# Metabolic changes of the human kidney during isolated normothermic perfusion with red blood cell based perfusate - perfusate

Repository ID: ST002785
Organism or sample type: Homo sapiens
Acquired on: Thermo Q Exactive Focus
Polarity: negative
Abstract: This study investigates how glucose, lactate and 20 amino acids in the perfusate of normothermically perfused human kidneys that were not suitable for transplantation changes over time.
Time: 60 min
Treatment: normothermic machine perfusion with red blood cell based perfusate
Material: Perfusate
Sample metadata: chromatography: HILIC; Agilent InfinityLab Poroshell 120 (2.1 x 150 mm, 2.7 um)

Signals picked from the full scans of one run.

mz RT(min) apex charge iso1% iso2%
239.092 2.18 8.1e4 - - -
328.133 2.18 7.4e4 - - -
135.045 2.20 3.2e4 - - -
131.061 2.24 3.5e4 - - -
187.134 2.26 1.9e5 1 11 -
315.893 2.26 3.2e4 - - -
116.080 2.28 6.0e4 - - -
162.934 2.28 4.2e4 - - -
161.108 2.29 7.5e4 - - -
185.118 2.29 6.4e4 - - -
279.960 2.29 3.8e4 - - -
300.049 2.29 5.6e4 - - -
293.175 2.31 5.6e4 - - -
453.176 2.33 3.2e4 - - -
168.999 2.34 3.7e4 - - -
162.934 2.34 4.7e4 - - -
113.097 2.35 8.6e4 - - -
255.055 2.36 9.3e4 - - -
162.934 2.41 3.9e4 - - -
173.118 2.45 3.7e4 - - -
89.015 2.45 3.7e4 - - -
136.863 2.46 1.4e5 - - -
176.859 2.46 5.3e4 - - -
145.087 2.55 3.4e4 - - -
750.541 2.57 3.2e4 - - -
162.934 2.58 4.2e4 - - -
268.168 2.58 3.3e4 - - -
159.157 2.59 3.6e4 - - -
391.133 2.60 1.9e5 - - -
242.176 2.60 6.8e4 - - -
356.170 2.60 4.4e4 - - -
177.860 2.60 7.4e4 - - -
302.066 2.61 4.1e4 - - -
390.140 2.62 1.3e5 - - -
355.166 2.62 9.3e4 - - -
392.136 2.62 4.2e4 - - -
159.048 2.62 4.0e4 - - -
177.128 2.63 4.5e4 - - -
188.075 2.63 3.1e4 - - -
161.107 2.65 6.5e4 - - -
293.054 2.65 6.1e4 - - -
89.015 2.65 5.1e4 - - -
136.898 2.66 4.8e4 - - -
196.082 2.67 4.5e4 - - -
197.076 2.70 1.7e5 - - -
89.015 2.73 5.4e4 - - -
159.156 2.77 3.3e4 - - -
88.012 2.78 8.3e4 - - -
89.015 2.79 6.1e4 - - -
241.052 2.81 1.1e5 - - -
171.052 2.81 6.5e4 - - -
252.070 2.84 3.1e4 - - -
162.934 2.88 3.4e4 - - -
233.039 2.89 3.5e4 - - -
124.991 2.90 1.6e5 - - -
151.061 2.91 1.3e5 - - -
553.135 2.91 3.4e4 - - -
216.961 2.92 5.7e4 - - -
89.015 2.92 5.8e4 - - -
259.936 2.93 4.9e4 - - -
232.987 2.93 3.6e4 - - -
239.021 2.93 3.4e4 - - -
230.990 2.94 7.7e4 - - -
178.859 2.99 8.2e4 - - -
141.011 2.99 3.0e4 - - -
257.939 3.00 1.4e5 - - -
243.062 3.00 1.4e5 - - -
279.054 3.00 3.6e4 - - -
182.856 3.01 3.8e4 - - -
306.057 3.01 3.8e4 - - -
554.129 3.02 3.8e4 - - -
516.156 3.03 1.1e5 - - -
517.159 3.05 3.3e4 - - -
552.132 3.06 9.2e4 - - -
141.011 3.06 3.7e4 - - -
174.059 3.06 1.1e5 - - -
282.039 3.06 4.1e4 - - -
282.934 3.07 3.3e4 - - -
134.989 3.09 5.3e4 - - -
153.030 3.09 5.2e4 - - -
122.033 3.11 3.7e4 - - -
838.996 3.11 3.0e4 - - -
214.022 3.12 7.2e4 - - -
167.021 3.14 3.2e4 - - -
196.011 3.16 4.6e4 - - -
236.096 3.16 3.4e4 - - -
135.072 3.17 7.6e4 - - -
151.076 3.17 3.4e4 - - -
198.027 3.17 6.1e4 - - -
182.861 3.17 4.9e4 - - -
281.008 3.18 7.7e4 - - -
224.007 3.18 7.2e4 - - -
213.017 3.19 3.1e4 - - -
221.030 3.20 9.5e4 - - -
324.944 3.20 4.2e4 - - -
108.020 3.20 3.6e4 - - -
222.968 3.20 2.5e5 - - -
172.005 3.20 1.0e5 - - -
165.055 3.20 7.9e4 - - -
291.209 3.20 4.7e4 - - -
210.931 3.21 2.0e5 - - -
311.912 3.21 3.5e4 - - -
263.063 3.22 3.6e4 - - -
202.960 3.23 4.1e4 - - -
152.023 3.23 1.9e5 - - -
174.008 3.24 1.5e5 - - -
117.019 3.24 4.8e4 - - -
181.048 3.24 3.6e4 - - -
74.940 3.24 2.2e5 - - -
174.861 3.24 7.1e4 - - -
305.976 3.24 4.6e4 - - -
141.011 3.24 4.0e4 - - -
85.066 3.24 3.2e4 - - -
358.979 3.24 3.0e4 - - -
277.014 3.25 2.2e5 - - -
189.000 3.26 1.3e5 - - -
202.928 3.26 5.9e4 - - -
94.990 3.26 1.2e5 - - -
356.915 3.26 4.4e4 - - -
407.988 3.26 3.7e4 - - -
151.076 3.26 3.1e4 - - -
135.073 3.27 8.0e4 - - -
156.944 3.27 5.2e4 - - -
354.985 3.27 6.8e4 - - -
179.860 3.27 4.8e4 - - -
188.035 3.27 3.1e4 - - -
279.011 3.28 2.2e5 - - -
329.922 3.29 1.0e5 - - -
838.665 3.29 3.5e4 - - -
182.032 3.29 4.7e4 - - -
195.052 3.29 3.5e4 - - -
149.045 3.29 3.2e4 - - -
246.982 3.30 8.3e4 - - -
199.954 3.31 4.6e4 - - -
835.336 3.31 3.2e4 - - -
200.931 3.32 9.7e4 - - -
108.920 3.32 2.8e5 - - -
106.923 3.32 2.4e5 - - -
110.917 3.32 9.4e4 - - -
135.074 3.33 7.4e4 - - -
355.984 3.33 5.9e4 - - -
252.023 3.33 3.2e4 - - -
462.989 3.34 1.1e5 - - -
301.982 3.34 1.1e5 - - -
171.056 3.34 9.9e4 - - -
250.976 3.34 8.6e4 - - -
174.002 3.34 4.3e4 - - -
248.979 3.34 1.3e5 - - -
312.908 3.34 1.2e5 1 29 -
253.019 3.34 1.2e5 - - -
329.482 3.34 9.7e4 - - -
253.941 3.34 9.0e4 - - -
283.051 3.34 7.0e4 - - -
234.931 3.34 5.0e4 - - -
357.981 3.34 4.7e4 - - -
434.892 3.34 3.9e4 - - -
198.934 3.35 8.0e4 - - -
209.026 3.35 7.5e4 - - -
259.022 3.35 4.4e4 - - -
251.945 3.36 1.2e5 - - -
299.985 3.36 5.3e4 - - -
327.485 3.36 5.1e4 - - -
466.983 3.36 5.0e4 - - -
836.004 3.36 3.8e4 1 66 -
839.997 3.36 3.5e4 - - -
96.987 3.36 3.1e4 - - -
281.054 3.36 2.2e5 1 12 -
254.938 3.36 1.8e5 - - -
303.979 3.36 9.5e4 - - -
328.484 3.36 8.5e4 - - -
176.952 3.36 4.3e4 - - -
837.334 3.36 4.2e4 - - -
91.967 3.37 1.3e5 - - -
207.029 3.37 2.2e5 - - -
199.970 3.37 1.6e5 - - -
464.986 3.37 8.3e4 - - -
460.992 3.37 8.3e4 - - -
356.982 3.37 7.4e4 - - -
258.921 3.37 6.1e4 - - -
409.985 3.37 5.7e4 - - -
838.001 3.37 5.6e4 - - -
278.938 3.37 4.6e4 - - -
319.240 3.37 4.1e4 - - -
463.988 3.37 3.6e4 - - -
399.166 3.37 3.4e4 - - -
127.943 3.38 1.5e5 - - -
197.958 3.38 1.0e5 - - -
276.931 3.38 8.4e4 - - -
222.080 3.38 7.4e4 - - -
222.010 3.38 5.9e4 - - -
458.995 3.38 3.1e4 - - -
411.983 3.39 3.4e4 - - -
178.949 3.39 6.2e4 - - -
123.022 3.39 4.5e4 - - -
497.659 3.39 3.5e4 - - -
695.995 3.39 3.4e4 - - -
180.946 3.39 3.0e4 - - -
167.834 3.40 7.9e4 - - -
135.073 3.40 7.6e4 - - -
192.990 3.40 4.2e4 - - -
